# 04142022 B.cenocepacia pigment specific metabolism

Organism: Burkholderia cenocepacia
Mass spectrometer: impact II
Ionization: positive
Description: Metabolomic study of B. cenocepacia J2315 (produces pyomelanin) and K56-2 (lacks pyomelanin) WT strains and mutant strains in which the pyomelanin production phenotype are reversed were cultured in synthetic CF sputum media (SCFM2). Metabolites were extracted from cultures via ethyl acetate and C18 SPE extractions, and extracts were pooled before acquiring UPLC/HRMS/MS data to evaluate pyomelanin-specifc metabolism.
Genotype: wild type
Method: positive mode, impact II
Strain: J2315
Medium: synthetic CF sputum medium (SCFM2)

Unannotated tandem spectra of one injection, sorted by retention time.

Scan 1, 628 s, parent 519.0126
|| Product m/z || Int. % ||
|| 199.0256 || 33 ||
|| 211.9967 || 17 ||
|| 213.0024 || 7 ||
|| 227.0199 || 31 ||
|| 245.9852 || 14 ||
|| 261.0080 || 100 ||
|| 262.0102 || 12 ||
|| 263.0043 || 9 ||
|| 409.9785 || 11 ||
|| 424.9993 || 4 ||
|| 471.0057 || 11 ||

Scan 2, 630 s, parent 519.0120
|| Product m/z || Int. % ||
|| 199.0250 || 26 ||
|| 211.9971 || 12 ||
|| 227.0204 || 21 ||
|| 245.9849 || 10 ||
|| 261.0077 || 100 ||
|| 262.0107 || 11 ||
|| 263.0042 || 7 ||
|| 409.9772 || 9 ||
|| 471.0059 || 12 ||

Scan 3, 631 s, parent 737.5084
|| Product m/z || Int. % ||
|| 437.1929 || 5 ||
|| 737.5020 || 100 ||

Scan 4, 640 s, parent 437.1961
|| Product m/z || Int. % ||
|| 70.0292 || 6 ||
|| 159.0766 || 10 ||
|| 350.2325 || 5 ||
|| 437.1935 || 100 ||

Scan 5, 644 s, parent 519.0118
|| Product m/z || Int. % ||
|| 181.0318 || 13 ||
|| 215.0201 || 52 ||
|| 234.9910 || 8 ||
|| 261.0095 || 11 ||
|| 321.0094 || 11 ||
|| 331.0118 || 7 ||
|| 334.9857 || 9 ||
|| 366.9589 || 35 ||
|| 376.9995 || 7 ||
|| 378.0068 || 8 ||
|| 409.9768 || 100 ||
|| 410.9807 || 20 ||
|| 411.9759 || 12 ||
|| 425.0033 || 25 ||
|| 452.9947 || 7 ||
|| 471.0061 || 97 ||
|| 472.0070 || 23 ||
|| 473.0009 || 12 ||

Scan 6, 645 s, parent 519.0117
|| Product m/z || Int. % ||
|| 181.0325 || 12 ||
|| 215.0198 || 45 ||
|| 261.0076 || 8 ||
|| 321.0102 || 9 ||
|| 334.9891 || 8 ||
|| 335.0226 || 10 ||
|| 366.9592 || 37 ||
|| 367.9611 || 7 ||
|| 376.9943 || 8 ||
|| 409.9781 || 100 ||
|| 410.9806 || 20 ||
|| 411.9777 || 14 ||
|| 424.9998 || 23 ||
|| 426.0049 || 8 ||
|| 452.9965 || 9 ||
|| 471.0054 || 100 ||
|| 472.0088 || 21 ||
|| 473.0015 || 11 ||

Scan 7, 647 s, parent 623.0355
|| Product m/z || Int. % ||
|| 125.9918 || 13 ||
|| 289.9435 || 18 ||
|| 290.9271 || 10 ||
|| 291.9396 || 10 ||
|| 329.9568 || 10 ||
|| 331.9554 || 26 ||
|| 351.9616 || 17 ||
|| 352.9452 || 11 ||
|| 353.9574 || 11 ||
|| 393.9716 || 37 ||
|| 413.9792 || 18 ||
|| 415.9742 || 23 ||
|| 455.9867 || 29 ||
|| 475.9938 || 34 ||
|| 477.9888 || 43 ||
|| 540.0062 || 72 ||
|| 558.0163 || 32 ||
|| 623.0317 || 100 ||

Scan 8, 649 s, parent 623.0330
|| Product m/z || Int. % ||
|| 125.9913 || 7 ||
|| 269.9368 || 9 ||
|| 289.9441 || 13 ||
|| 291.9398 || 9 ||
|| 331.9541 || 25 ||
|| 351.9591 || 22 ||
|| 353.9564 || 9 ||
|| 393.9709 || 33 ||
|| 413.9806 || 23 ||
|| 415.9718 || 21 ||
|| 455.9870 || 27 ||
|| 475.9935 || 28 ||
|| 477.9896 || 35 ||
|| 540.0063 || 68 ||
|| 558.0170 || 25 ||
|| 623.0294 || 100 ||

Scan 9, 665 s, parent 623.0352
|| Product m/z || Int. % ||
|| 125.9920 || 16 ||
|| 269.9373 || 13 ||
|| 287.9491 || 12 ||
|| 289.9457 || 16 ||
|| 331.9553 || 29 ||
|| 351.9626 || 22 ||
|| 373.9637 || 10 ||
|| 393.9709 || 38 ||
|| 413.9778 || 27 ||
|| 415.9725 || 18 ||
|| 455.9888 || 28 ||
|| 475.9959 || 28 ||
|| 477.9908 || 39 ||
|| 540.0062 || 77 ||
|| 541.0095 || 14 ||
|| 558.0161 || 25 ||
|| 623.0312 || 100 ||

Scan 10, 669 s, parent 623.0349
|| Product m/z || Int. % ||
|| 125.9918 || 8 ||
|| 274.9329 || 9 ||
|| 289.9448 || 16 ||
|| 290.9271 || 9 ||
|| 291.9360 || 11 ||
|| 331.9544 || 25 ||
|| 333.9492 || 9 ||
|| 351.9617 || 19 ||
|| 393.9721 || 35 ||
|| 413.9778 || 25 ||
|| 415.9754 || 20 ||
|| 455.9884 || 28 ||
|| 457.9843 || 9 ||
|| 475.9939 || 29 ||
|| 477.9895 || 37 ||
|| 540.0064 || 76 ||
|| 558.0179 || 21 ||
|| 623.0323 || 100 ||

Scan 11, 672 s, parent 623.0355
|| Product m/z || Int. % ||
|| 269.9381 || 14 ||
|| 289.9421 || 15 ||
|| 290.9303 || 12 ||
|| 291.9403 || 13 ||
|| 292.9211 || 8 ||
|| 311.9469 || 10 ||
|| 331.9552 || 23 ||
|| 351.9619 || 16 ||
|| 353.9541 || 11 ||
|| 393.9703 || 29 ||
|| 413.9801 || 20 ||
|| 415.9722 || 16 ||
|| 455.9869 || 22 ||
|| 475.9949 || 29 ||
|| 477.9896 || 35 ||
|| 540.0072 || 76 ||
|| 558.0152 || 22 ||
|| 623.0305 || 100 ||

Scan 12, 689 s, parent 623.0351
|| Product m/z || Int. % ||
|| 125.9921 || 12 ||
|| 289.9434 || 11 ||
|| 290.9272 || 12 ||
|| 331.9545 || 19 ||
|| 351.9598 || 13 ||
|| 393.9716 || 39 ||
|| 413.9801 || 20 ||
|| 415.9741 || 16 ||
|| 455.9882 || 27 ||
|| 457.9824 || 10 ||
|| 475.9932 || 24 ||
|| 477.9915 || 33 ||
|| 540.0072 || 73 ||
|| 541.0114 || 12 ||
|| 558.0160 || 26 ||
|| 623.0306 || 100 ||
